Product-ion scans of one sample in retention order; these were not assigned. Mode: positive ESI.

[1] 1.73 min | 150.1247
109.0867 (5) | 117.0701 (5) | 118.0671 (15) | 120.0789 (14) | 121.0044 (10) | 132.9037 (9) | 133.9543 (13) | 134.0510 (4) | 134.0960 (77) | 134.9396 (14) | 135.1030 (100) | 136.0353 (5) | 137.0469 (13) | 150.1255 (23)

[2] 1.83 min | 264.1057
84.9616 (5) | 108.0458 (17) | 116.9325 (10) | 121.8555 (10) | 133.0507 (14) | 135.0531 (13) | 141.0316 (10) | 150.0770 (100) | 150.1070 (19) | 150.1861 (6) | 151.0817 (10) | 154.9117 (12) | 154.9315 (10) | 161.9656 (11) | 170.0188 (13) | 179.9588 (15) | 198.9080 (11) | 202.9279 (16) | 203.9129 (12) | 218.9057 (9) | 236.9370 (14) | 246.9466 (13)

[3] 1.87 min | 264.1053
108.0393 (7) | 110.0699 (11) | 114.9544 (10) | 135.0483 (8) | 148.0593 (8) | 150.0750 (100) | 150.9908 (3) | 151.0788 (9) | 152.1669 (5) | 156.8870 (8) | 157.0121 (6) | 164.1407 (8) | 172.9662 (7) | 183.9289 (10) | 186.8663 (10) | 192.9603 (6) | 197.0149 (3) | 198.9302 (9) | 199.8492 (8) | 210.9579 (10) | 212.1419 (4) | 216.9253 (6) | 225.9368 (10) | 234.9241 (5) | 236.8436 (3) | 237.1163 (7)

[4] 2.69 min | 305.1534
115.9231 (9) | 132.9290 (12) | 136.9748 (9) | 137.9174 (9) | 148.8975 (11) | 152.8896 (8) | 161.1408 (15) | 166.0690 (11) | 168.9901 (9) | 175.0824 (10) | 186.9998 (9) | 194.9199 (8) | 197.0709 (18) | 197.9043 (15) | 198.0667 (10) | 200.9280 (9) | 210.8598 (7) | 211.0246 (7) | 214.8639 (11) | 216.9137 (9) | 218.1142 (10) | 220.9983 (10) | 226.9012 (7) | 234.8846 (10) | 234.9242 (8) | 245.9092 (15) | 250.9249 (7) | 252.9561 (7) | 254.9287 (11) | 262.9283 (11) | 265.9997 (11) | 269.9614 (11) | 270.9498 (10) | 278.9456 (9) | 280.0503 (8) | 305.1547 (100)

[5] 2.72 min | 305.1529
99.0621 (9) | 102.0717 (5) | 112.0751 (15) | 113.9644 (6) | 119.0835 (14) | 121.0132 (15) | 127.0077 (10) | 158.9278 (13) | 160.0337 (13) | 162.9370 (7) | 165.0242 (9) | 175.0455 (10) | 180.0228 (11) | 180.8997 (13) | 181.0844 (16) | 186.9807 (12) | 194.0872 (11) | 203.9525 (16) | 227.9456 (12) | 231.1085 (12) | 246.9026 (14) | 263.9037 (10) | 268.9649 (15) | 305.1546 (100)

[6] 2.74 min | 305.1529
127.0369 (10) | 144.0277 (11) | 154.0781 (9) | 156.0731 (11) | 167.9981 (8) | 173.0188 (10) | 180.8998 (5) | 199.0849 (12) | 212.9225 (10) | 223.0029 (7) | 230.9422 (3) | 235.8281 (7) | 235.8556 (8) | 244.8773 (5) | 244.9305 (12) | 262.8896 (9) | 266.9127 (14) | 276.0581 (8) | 292.9720 (8) | 305.1555 (100)

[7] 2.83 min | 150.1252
82.9177 (5) | 92.0522 (4) | 93.0689 (5) | 94.0702 (6) | 103.0533 (6) | 104.0476 (5) | 106.0650 (5) | 107.0737 (5) | 108.8998 (5) | 115.0592 (6) | 117.0703 (8) | 117.0853 (6) | 118.0620 (6) | 118.9338 (6) | 119.0723 (6) | 120.0833 (15) | 121.0900 (7) | 122.0947 (7) | 123.1087 (6) | 134.0954 (43) | 135.1031 (100) | 136.1074 (28) | 148.1046 (7) | 150.1286 (23)

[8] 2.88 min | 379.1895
137.0518 (18) | 139.0839 (13) | 147.1180 (13) | 156.0839 (15) | 156.8997 (11) | 168.9436 (12) | 171.0741 (15) | 171.1470 (14) | 172.9482 (16) | 187.0081 (11) | 195.0396 (13) | 195.0646 (17) | 198.9446 (11) | 202.1405 (11) | 203.9101 (15) | 205.9157 (11) | 211.1120 (12) | 214.0684 (20) | 236.9022 (14) | 237.1167 (11) | 247.9265 (14) | 260.0450 (10) | 265.8539 (17) | 276.8888 (11) | 293.8995 (13) | 295.1974 (13) | 300.1798 (13) | 300.9493 (18) | 307.0077 (16) | 311.1901 (14) | 314.2014 (11) | 320.9685 (13) | 331.2216 (11) | 333.9361 (11) | 377.1474 (13) | 379.1943 (100)

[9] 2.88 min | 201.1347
97.9916 (21) | 101.9492 (14) | 116.0518 (19) | 116.9669 (13) | 119.9582 (19) | 122.9432 (16) | 123.9515 (14) | 130.0643 (100) | 131.0644 (26) | 139.9607 (23) | 140.9584 (13) | 141.0600 (21) | 143.0723 (40) | 144.0776 (22) | 145.0864 (41) | 146.9974 (19) | 154.0633 (14) | 156.0632 (14) | 156.0806 (11) | 156.1428 (16) | 156.9720 (16) | 157.0843 (18) | 158.9671 (34) | 168.0782 (19) | 169.0187 (14) | 170.0756 (21) | 171.0931 (61) | 172.0968 (35) | 174.9430 (11) | 174.9825 (19) | 176.9789 (17) | 185.1035 (25) | 186.1153 (30) | 187.1141 (15) | 194.9868 (15) | 199.0372 (16)

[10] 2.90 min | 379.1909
108.9496 (8) | 140.0689 (13) | 143.0548 (10) | 148.0851 (12) | 158.9680 (13) | 169.0987 (12) | 179.0308 (14) | 179.9640 (13) | 188.9179 (11) | 189.1587 (14) | 196.0162 (14) | 203.0865 (13) | 205.0283 (10) | 206.0069 (13) | 207.0222 (10) | 214.9222 (14) | 221.0841 (10) | 223.9175 (11) | 237.1287 (14) | 245.1109 (10) | 251.0919 (12) | 261.9288 (12) | 262.9250 (13) | 265.9120 (11) | 267.1272 (11) | 275.9984 (11) | 307.9566 (12) | 315.9817 (13) | 323.2399 (13) | 331.2213 (9) | 341.2127 (11) | 348.8762 (12) | 361.9893 (9) | 366.1740 (15) | 367.8402 (12) | 379.1955 (100)

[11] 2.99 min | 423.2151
107.9632 (13) | 115.0849 (12) | 129.1023 (16) | 167.0864 (10) | 173.1106 (12) | 183.0612 (8) | 188.1149 (14) | 205.9387 (8) | 211.0856 (12) | 214.1647 (10) | 214.9547 (10) | 217.0900 (8) | 223.0627 (10) | 225.0437 (10) | 231.0696 (9) | 234.0713 (8) | 240.0896 (9) | 257.9441 (8) | 266.9846 (11) | 284.0818 (11) | 292.8464 (8) | 293.1598 (9) | 309.1388 (11) | 313.2113 (10) | 316.0884 (10) | 344.8219 (9) | 347.1616 (7) | 363.9996 (8) | 374.8939 (8) | 378.8463 (8) | 384.8627 (8) | 385.1517 (10) | 390.1830 (8) | 391.1547 (11) | 412.8401 (10) | 423.2210 (100)

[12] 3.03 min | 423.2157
104.9448 (12) | 127.0863 (18) | 130.0879 (18) | 154.0831 (13) | 157.0918 (14) | 164.0518 (19) | 165.1011 (13) | 186.0595 (16) | 195.1091 (18) | 209.1382 (21) | 221.0103 (16) | 223.9253 (12) | 230.0329 (25) | 230.9622 (16) | 232.0082 (11) | 232.9246 (21) | 239.1344 (14) | 244.8993 (20) | 247.1002 (19) | 253.8941 (18) | 267.9511 (12) | 274.8691 (18) | 275.8830 (19) | 287.1187 (13) | 291.2273 (13) | 307.0775 (23) | 309.8913 (19) | 310.0385 (15) | 311.1223 (13) | 316.0669 (21) | 324.0602 (13) | 331.2180 (25) | 337.1629 (15) | 368.0086 (16) | 407.1256 (12) | 423.2198 (100)

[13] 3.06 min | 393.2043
111.0872 (5) | 120.0868 (5) | 136.9166 (5) | 140.1444 (7) | 141.1168 (5) | 149.0142 (7) | 154.0213 (7) | 161.0071 (6) | 162.9828 (6) | 164.1027 (6) | 166.0793 (7) | 171.0715 (7) | 179.0709 (5) | 179.9108 (5) | 180.0043 (5) | 192.0571 (5) | 217.0722 (5) | 227.1884 (10) | 228.0870 (6) | 231.1087 (5) | 234.9366 (11) | 236.0649 (15) | 237.0672 (7) | 238.0615 (6) | 244.2137 (6) | 245.2070 (5) | 249.1124 (5) | 249.8983 (5) | 267.1567 (5) | 276.0383 (5) | 295.0982 (5) | 319.1028 (5) | 325.2219 (6) | 335.1418 (5) | 348.1780 (6) | 393.2100 (100)

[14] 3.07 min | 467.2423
120.0825 (14) | 155.0777 (12) | 192.9993 (14) | 210.1121 (18) | 213.1317 (17) | 215.9360 (13) | 229.0438 (15) | 239.0943 (11) | 239.9290 (18) | 240.9660 (20) | 251.0858 (18) | 266.1168 (13) | 269.0990 (27) | 272.1635 (16) | 283.0995 (19) | 291.0981 (13) | 293.2004 (18) | 295.0401 (16) | 295.1016 (16) | 305.8057 (14) | 306.0181 (25) | 310.1436 (13) | 336.9801 (10) | 345.9312 (17) | 350.1639 (23) | 357.1251 (21) | 361.8381 (15) | 389.9861 (20) | 390.8748 (13) | 408.1381 (21) | 409.2687 (17) | 416.8486 (16) | 425.2037 (12) | 439.9265 (21) | 449.2125 (12) | 467.2464 (100)

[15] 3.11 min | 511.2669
111.8457 (6) | 137.0961 (11) | 144.9201 (7) | 151.0106 (10) | 187.1089 (11) | 199.1805 (10) | 217.0782 (7) | 221.1673 (11) | 225.1123 (9) | 249.9331 (9) | 255.1261 (3) | 288.8683 (9) | 292.8122 (10) | 295.1189 (7) | 309.1421 (10) | 315.1548 (10) | 323.1326 (9) | 346.3424 (11) | 355.8590 (13) | 361.8686 (7) | 363.8893 (13) | 384.2108 (8) | 394.2386 (9) | 401.1006 (9) | 432.0106 (9) | 432.8342 (7) | 438.3878 (13) | 442.0540 (8) | 457.5527 (9) | 466.1366 (8) | 467.1684 (8) | 505.3062 (8) | 506.6582 (5) | 509.2238 (6) | 511.2713 (100)

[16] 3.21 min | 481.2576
105.9438 (11) | 161.0926 (11) | 173.1284 (12) | 180.0999 (13) | 194.1147 (11) | 197.0426 (16) | 218.9230 (17) | 236.9047 (11) | 241.1632 (11) | 249.1182 (12) | 253.1077 (16) | 265.0459 (15) | 266.0156 (13) | 266.9610 (14) | 306.1010 (11) | 307.1534 (14) | 317.0895 (12) | 323.1858 (11) | 327.1442 (14) | 341.8743 (10) | 344.1079 (14) | 349.1323 (11) | 360.3359 (15) | 363.1484 (14) | 370.9456 (12) | 371.0836 (16) | 371.1795 (14) | 388.0358 (12) | 390.0639 (11) | 406.0090 (22) | 406.4824 (11) | 434.8601 (11) | 451.8351 (14) | 474.2354 (15) | 478.1397 (11) | 481.2596 (100)

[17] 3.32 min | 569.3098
107.9673 (12) | 141.0553 (10) | 174.1542 (11) | 178.9990 (15) | 212.1074 (16) | 219.8963 (12) | 224.1487 (11) | 245.1049 (13) | 274.1140 (12) | 283.1297 (10) | 287.1356 (12) | 300.0247 (16) | 325.8647 (11) | 328.8932 (14) | 330.1323 (13) | 339.2858 (13) | 347.9107 (10) | 350.9800 (16) | 351.2150 (11) | 353.1833 (9) | 360.9642 (10) | 363.8816 (9) | 390.1238 (10) | 398.3629 (19) | 410.3324 (14) | 421.4693 (9) | 421.9557 (8) | 423.3796 (11) | 443.8508 (11) | 453.2672 (11) | 461.8666 (9) | 468.3391 (11) | 488.2596 (14) | 489.9718 (8) | 567.2977 (14) | 569.3137 (100)

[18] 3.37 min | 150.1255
91.0543 (7) | 105.0548 (7) | 107.0675 (11) | 109.0846 (8) | 116.9346 (8) | 120.0825 (32) | 121.0855 (7) | 132.0836 (11) | 134.0961 (66) | 134.9420 (9) | 135.1029 (100) | 135.1640 (3) | 135.8335 (3) | 136.1089 (40) | 137.0586 (9) | 137.1146 (10) | 148.1093 (8) | 150.1247 (20)

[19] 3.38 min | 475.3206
117.9936 (14) | 132.0974 (8) | 190.0823 (13) | 200.9481 (13) | 210.9407 (11) | 222.9375 (15) | 223.0653 (14) | 263.1252 (9) | 264.0913 (17) | 269.1314 (17) | 270.9760 (13) | 272.8927 (10) | 279.1185 (10) | 286.8791 (5) | 294.0630 (11) | 311.1150 (11) | 312.8902 (12) | 315.9676 (13) | 320.7009 (16) | 321.2036 (7) | 326.0836 (9) | 331.2250 (12) | 334.9626 (14) | 338.9996 (10) | 339.1278 (16) | 339.2341 (11) | 373.4112 (9) | 406.2262 (4) | 406.7158 (5) | 407.9569 (5) | 434.4002 (5) | 442.8196 (8) | 459.2992 (13) | 467.1635 (6) | 473.3134 (9) | 475.3235 (100)

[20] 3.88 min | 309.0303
145.0749 (8) | 146.0592 (5) | 160.0724 (6) | 161.0817 (10) | 162.0856 (5) | 168.0649 (5) | 170.0643 (8) | 173.0699 (57) | 174.0741 (7) | 187.0813 (10) | 188.0924 (100) | 189.0950 (12) | 198.0624 (9) | 200.0518 (6) | 200.8971 (5) | 212.0761 (7) | 213.0866 (11) | 226.9700 (6) | 234.9570 (8) | 236.9588 (11) | 239.9984 (8) | 249.9906 (6) | 251.9875 (5) | 252.9896 (6) | 253.9839 (9) | 267.0110 (24) | 268.0126 (6) | 269.0099 (23) | 276.9834 (38) | 277.9868 (9) | 278.9826 (33) | 279.9862 (7) | 292.0044 (11) | 293.0150 (7) | 294.0056 (16) | 309.0340 (9)

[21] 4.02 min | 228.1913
95.0858 (17) | 97.9895 (12) | 98.0643 (15) | 100.1127 (14) | 101.9530 (14) | 109.1006 (56) | 112.9871 (24) | 114.1259 (12) | 114.9139 (18) | 118.0649 (19) | 118.9640 (21) | 119.9733 (16) | 123.0864 (12) | 130.0807 (16) | 133.0965 (7) | 139.0062 (19) | 145.9542 (17) | 147.9131 (16) | 151.0397 (16) | 168.1760 (24) | 174.0174 (16) | 182.1890 (100) | 183.1933 (17) | 197.9182 (17) | 211.1921 (14) | 226.1492 (5)

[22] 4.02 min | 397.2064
97.0726 (15) | 151.0757 (16) | 152.0730 (12) | 153.0544 (14) | 171.0660 (16) | 177.0908 (14) | 182.0900 (19) | 187.0895 (16) | 189.0655 (16) | 189.0917 (14) | 190.0958 (17) | 194.1176 (12) | 197.9770 (15) | 202.0921 (13) | 203.0893 (20) | 211.1401 (12) | 218.1157 (17) | 223.9250 (15) | 241.1788 (12) | 245.1277 (100) | 246.1371 (40) | 248.1487 (17) | 249.1591 (71) | 250.1608 (23) | 251.1580 (14) | 290.9280 (16) | 295.0773 (13) | 326.8925 (14) | 330.9821 (16) | 331.8553 (12) | 335.1846 (17) | 338.0912 (12) | 338.8674 (13) | 355.1716 (12) | 369.8467 (14) | 380.2607 (15)

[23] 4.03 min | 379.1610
149.0603 (12) | 173.0603 (3) | 174.0536 (7) | 176.0695 (31) | 188.0699 (9) | 190.0845 (5) | 202.0826 (12) | 204.1059 (3) | 230.1032 (22) | 231.1113 (100) | 232.1124 (24) | 377.1464 (8) | 379.1644 (34)

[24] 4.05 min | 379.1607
149.0583 (5) | 174.0511 (5) | 176.0694 (24) | 177.0718 (4) | 188.0700 (6) | 202.0847 (9) | 229.0965 (6) | 230.1031 (26) | 231.1115 (100) | 232.1142 (14) | 377.1458 (3) | 379.1647 (26)

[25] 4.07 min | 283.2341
91.0554 (11) | 96.0801 (7) | 105.0730 (12) | 114.9545 (7) | 115.0996 (9) | 122.0971 (7) | 124.0045 (10) | 129.1015 (8) | 130.1103 (10) | 135.0807 (11) | 135.9611 (9) | 136.0771 (9) | 138.0272 (13) | 138.0856 (8) | 145.0612 (10) | 149.0116 (8) | 155.1296 (9) | 156.1289 (17) | 159.1060 (10) | 164.1102 (8) | 166.1587 (11) | 169.1116 (8) | 171.0218 (8) | 173.0500 (7) | 175.0376 (10) | 185.0697 (12) | 198.1645 (11) | 215.1585 (7) | 218.8584 (6) | 227.1860 (7) | 243.0648 (7) | 244.9168 (11) | 262.9346 (7) | 265.2254 (29) | 266.2245 (21) | 283.2366 (100)

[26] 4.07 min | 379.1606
131.0541 (5) | 136.0701 (5) | 149.0587 (14) | 172.0305 (7) | 174.0490 (5) | 176.0675 (40) | 177.0656 (4) | 188.0681 (6) | 189.0026 (6) | 200.0687 (5) | 202.0853 (8) | 203.0780 (7) | 205.9012 (5) | 219.0292 (6) | 220.1026 (6) | 223.9310 (5) | 229.0974 (5) | 230.1025 (18) | 231.1107 (100) | 232.1156 (15) | 236.0297 (7) | 244.9145 (5) | 268.1136 (5) | 279.2248 (6) | 280.9902 (5) | 283.1360 (6) | 297.2420 (4) | 299.1252 (5) | 317.1009 (6) | 318.1149 (5) | 328.0342 (5) | 335.0426 (5) | 345.0688 (6) | 348.8910 (5) | 377.1505 (7) | 379.1618 (28)

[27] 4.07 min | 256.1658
95.0839 (9) | 98.9413 (10) | 117.9611 (7) | 134.1086 (10) | 141.0717 (6) | 144.9797 (4) | 151.0532 (10) | 151.8234 (8) | 152.0614 (45) | 153.0643 (7) | 158.9303 (11) | 159.0332 (9) | 165.0682 (67) | 166.0740 (25) | 167.0855 (100) | 167.9851 (4) | 168.0341 (3) | 168.0676 (8) | 168.0890 (15) | 169.0599 (11) | 169.9486 (5) | 175.0350 (11) | 177.0179 (12) | 185.0453 (12) | 186.9834 (10) | 193.0046 (4) | 198.9275 (7) | 208.1232 (10) | 229.0737 (9) | 237.0428 (6)

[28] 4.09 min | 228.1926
93.0706 (18) | 95.0858 (14) | 98.9611 (16) | 98.9749 (19) | 99.0957 (24) | 105.0690 (15) | 114.0599 (20) | 114.9181 (15) | 118.9683 (18) | 123.9534 (20) | 139.0461 (16) | 154.1618 (17) | 155.8939 (7) | 156.9749 (19) | 157.1039 (7) | 160.9058 (17) | 165.0496 (13) | 165.1596 (15) | 178.9001 (17) | 182.1889 (100) | 183.1954 (15) | 185.0993 (14) | 195.1393 (19)

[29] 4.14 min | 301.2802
98.0607 (43) | 112.0752 (15) | 112.9449 (6) | 112.9872 (12) | 118.9989 (8) | 123.0778 (15) | 144.9463 (18) | 150.0460 (19) | 154.9390 (10) | 157.0194 (14) | 166.9988 (14) | 176.9334 (12) | 184.0155 (9) | 187.0761 (14) | 195.1646 (12) | 205.9042 (19) | 221.9877 (16) | 224.2012 (100) | 225.2045 (36) | 226.0746 (6) | 226.2063 (15) | 231.9899 (13) | 242.1971 (10) | 242.2188 (16) | 245.0207 (13) | 247.9829 (14) | 259.0413 (13) | 264.9590 (19) | 271.0647 (8) | 293.0470 (13)

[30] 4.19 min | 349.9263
107.9713 (93) | 109.0618 (54) | 135.0022 (100) | 138.1325 (59) | 172.9350 (58) | 181.0256 (80) | 185.9590 (63) | 193.1070 (67) | 210.9538 (62) | 212.9400 (79) | 217.0897 (51) | 226.9978 (59) | 228.9866 (58) | 231.0632 (70) | 238.0768 (82) | 239.1466 (71) | 252.9087 (67) | 253.7798 (59) | 254.9129 (67) | 257.1325 (95) | 266.0420 (63) | 276.1044 (64) | 279.0255 (59) | 284.1619 (71) | 291.1184 (51) | 293.1833 (72) | 299.0911 (70) | 301.9616 (83) | 303.1836 (66) | 307.9125 (61) | 308.8900 (54) | 309.0439 (53) | 309.9005 (72) | 311.0379 (50) | 317.8809 (76) | 327.1668 (64)

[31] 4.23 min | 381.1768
97.0780 (28) | 111.0411 (4) | 111.0935 (5) | 115.0507 (4) | 121.0353 (4) | 131.0475 (4) | 135.0435 (11) | 149.0591 (13) | 149.0821 (4) | 151.1085 (4) | 160.9214 (4) | 161.0658 (4) | 174.0624 (4) | 175.0827 (4) | 178.0846 (23) | 179.1270 (4) | 190.0842 (9) | 202.0847 (6) | 204.1024 (10) | 205.1043 (4) | 205.1323 (5) | 218.1026 (7) | 228.0602 (5) | 232.1195 (4) | 233.1281 (100) | 234.1344 (24) | 244.1158 (5) | 245.1275 (94) | 246.1335 (14) | 247.1428 (7) | 286.9604 (4) | 335.1088 (4) | 338.1417 (4) | 339.1546 (6) | 379.1635 (7) | 381.1782 (42)

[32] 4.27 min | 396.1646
139.0275 (39) | 140.0643 (36) | 169.0367 (34) | 170.9855 (36) | 184.0614 (41) | 198.9726 (35) | 208.0729 (92) | 209.1149 (38) | 209.1334 (54) | 217.0765 (41) | 227.1412 (34) | 238.0399 (57) | 252.9087 (38) | 261.1243 (43) | 266.1492 (42) | 267.0201 (41) | 276.0813 (46) | 282.1459 (48) | 285.1357 (33) | 294.9819 (35) | 296.1966 (36) | 303.1143 (47) | 304.0471 (57) | 309.1629 (32) | 309.1979 (33) | 311.3293 (50) | 315.9995 (38) | 316.8740 (44) | 321.1324 (42) | 326.6663 (33) | 329.1421 (40) | 335.1813 (100) | 355.8960 (34) | 364.2308 (40) | 394.1435 (34) | 394.2122 (74)

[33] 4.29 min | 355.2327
92.0559 (10) | 99.0899 (10) | 105.0335 (13) | 121.0627 (100) | 122.0700 (15) | 122.0927 (9) | 123.1174 (9) | 135.0809 (9) | 145.0876 (10) | 147.0795 (43) | 159.0909 (8) | 161.0979 (8) | 163.0005 (7) | 163.1530 (11) | 164.1095 (23) | 169.0935 (12) | 178.1216 (15) | 179.1160 (12) | 191.1236 (8) | 198.9135 (10) | 204.9342 (12) | 209.9475 (15) | 218.1465 (10) | 219.0528 (10) | 221.1632 (10) | 231.1478 (11) | 232.1506 (21) | 233.1552 (19) | 234.1721 (14) | 235.1744 (9) | 240.0645 (9) | 261.1434 (14) | 265.9607 (11) | 334.1107 (11) | 339.9896 (7) | 355.2370 (83)

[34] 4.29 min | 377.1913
135.0791 (100) | 135.1732 (5) | 136.0446 (14) | 136.0795 (17) | 137.0819 (18) | 147.0793 (20) | 149.0554 (14) | 153.0249 (14) | 155.0652 (20) | 160.9236 (20) | 169.0677 (16) | 171.0349 (16) | 180.8702 (15) | 183.0178 (10) | 199.8774 (25) | 204.9342 (17) | 209.1148 (27) | 227.0960 (15) | 230.1021 (17) | 231.1176 (12) | 241.0708 (12) | 245.0610 (13) | 252.0010 (11) | 253.0922 (14) | 292.9548 (16) | 296.1964 (8) | 299.8934 (14) | 301.1976 (14) | 309.1627 (19) | 331.2104 (16) | 339.2524 (13) | 347.2314 (14) | 349.0547 (5) | 364.8689 (19) | 373.1688 (12)

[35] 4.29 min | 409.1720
86.8651 (5) | 146.0587 (4) | 149.0610 (5) | 173.0547 (4) | 176.0680 (39) | 178.0309 (4) | 179.0676 (9) | 188.0669 (9) | 193.0903 (4) | 202.0835 (10) | 203.0875 (6) | 205.0704 (4) | 206.0790 (14) | 219.1071 (4) | 223.0920 (4) | 229.0942 (21) | 230.1032 (30) | 230.8714 (4) | 231.1114 (100) | 232.1158 (10) | 233.1197 (11) | 244.1010 (4) | 254.3031 (4) | 260.1166 (7) | 261.1221 (47) | 262.1275 (5) | 263.1219 (4) | 293.1388 (4) | 314.9495 (4) | 321.2107 (4) | 349.0584 (4) | 365.8732 (4) | 378.1255 (4) | 381.1540 (4) | 407.1529 (7) | 409.1758 (42)

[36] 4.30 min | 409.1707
109.0641 (5) | 125.0197 (6) | 129.9813 (4) | 136.9728 (5) | 137.1336 (5) | 149.0623 (8) | 154.0661 (5) | 161.1665 (5) | 173.0558 (9) | 174.0561 (7) | 176.0701 (34) | 177.0690 (6) | 178.0648 (5) | 179.0693 (15) | 186.0652 (5) | 188.0698 (7) | 205.1005 (5) | 206.0792 (15) | 224.9066 (5) | 229.0973 (23) | 230.1057 (44) | 231.1114 (100) | 232.1123 (26) | 234.1173 (5) | 243.1143 (7) | 244.1158 (5) | 249.8611 (5) | 260.1144 (15) | 261.1220 (61) | 262.1248 (20) | 263.1209 (5) | 294.9176 (5) | 359.2540 (5) | 381.1512 (5) | 407.1608 (9) | 409.1748 (84)

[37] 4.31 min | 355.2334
100.1090 (16) | 106.0385 (13) | 111.0899 (37) | 121.0650 (100) | 122.0730 (17) | 147.0802 (31) | 149.0847 (13) | 163.0035 (11) | 164.9505 (9) | 165.1091 (13) | 170.1048 (10) | 171.1212 (18) | 178.1257 (16) | 179.1298 (16) | 179.9084 (10) | 181.1010 (14) | 212.9143 (14) | 220.9486 (10) | 225.9195 (16) | 232.1527 (35) | 237.0711 (15) | 242.2100 (16) | 247.1723 (10) | 251.1904 (13) | 256.1511 (12) | 259.0835 (15) | 274.9125 (11) | 279.1591 (10) | 285.1061 (10) | 285.1700 (10) | 295.1945 (9) | 311.1404 (15) | 314.2126 (9) | 325.1938 (15) | 336.8931 (14) | 355.2358 (18)

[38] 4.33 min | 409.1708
90.0132 (17) | 165.0567 (29) | 173.0795 (11) | 179.0741 (13) | 181.0958 (15) | 188.0694 (13) | 202.0829 (16) | 204.0272 (12) | 206.0848 (14) | 220.1006 (12) | 222.1159 (13) | 229.0987 (33) | 230.1073 (61) | 231.1127 (100) | 231.1503 (15) | 232.1074 (17) | 232.9495 (15) | 236.0948 (12) | 236.1499 (12) | 239.0519 (12) | 259.1125 (12) | 261.1225 (35) | 262.1323 (20) | 263.1357 (29) | 267.1575 (13) | 268.1079 (13) | 268.9366 (13) | 273.1403 (14) | 277.8674 (13) | 282.0866 (19) | 348.2124 (14) | 359.2656 (14) | 388.1226 (12) | 392.1519 (13) | 407.1668 (12) | 409.1760 (14)

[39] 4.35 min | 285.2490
48.0088 (13) | 107.8702 (13) | 110.0932 (15) | 110.1078 (10) | 111.0160 (11) | 116.9455 (13) | 117.1012 (12) | 118.0803 (15) | 123.0448 (13) | 129.1046 (16) | 130.1057 (11) | 137.0403 (12) | 151.1428 (12) | 155.1151 (16) | 157.1342 (13) | 164.9632 (13) | 167.0968 (13) | 167.1585 (13) | 170.0995 (11) | 174.1360 (13) | 180.1754 (17) | 181.0205 (14) | 181.0821 (11) | 182.9509 (10) | 187.0546 (15) | 195.0370 (11) | 214.1210 (12) | 231.9417 (13) | 244.9276 (11) | 252.9502 (10) | 254.9546 (15) | 267.2424 (42) | 268.2468 (24) | 281.9357 (12) | 283.2841 (13) | 285.2517 (100)

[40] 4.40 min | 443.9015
121.0608 (16) | 122.0729 (13) | 143.0586 (21) | 144.0699 (15) | 148.0075 (13) | 151.1107 (16) | 160.0890 (13) | 161.0944 (13) | 161.1282 (16) | 173.0666 (21) | 186.0592 (19) | 191.0823 (14) | 225.0761 (16) | 235.0004 (14) | 245.9528 (15) | 246.0746 (14) | 246.9564 (16) | 247.9691 (16) | 248.1172 (19) | 256.1599 (16) | 257.9084 (13) | 258.1287 (14) | 259.9536 (22) | 266.0126 (15) | 273.9687 (16) | 274.9810 (100) | 275.9763 (17) | 276.1373 (12) | 276.9216 (18) | 301.9718 (13) | 315.9961 (14) | 316.9953 (16) | 359.0229 (17) | 383.1537 (16) | 401.8848 (93) | 443.9020 (57)

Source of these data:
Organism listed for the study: Scleractinia
Mass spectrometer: maXis
Preparation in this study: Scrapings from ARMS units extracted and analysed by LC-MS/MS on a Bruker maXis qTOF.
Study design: Scrapings from autonomous reef monitoring structures (ARMS) deployed around Papua New Guinea along a known pH gradient were profiled by LC-MS. The study aims to relate the metabolomes of the reef communities to the pH gradient.
Material: ARMS unit scrapings
Method: maXis qTOF LC-MS
Setting: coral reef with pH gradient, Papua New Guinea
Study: Papua New Guinea pH gradient ARMS
Keywords: marine, coral, ARMS
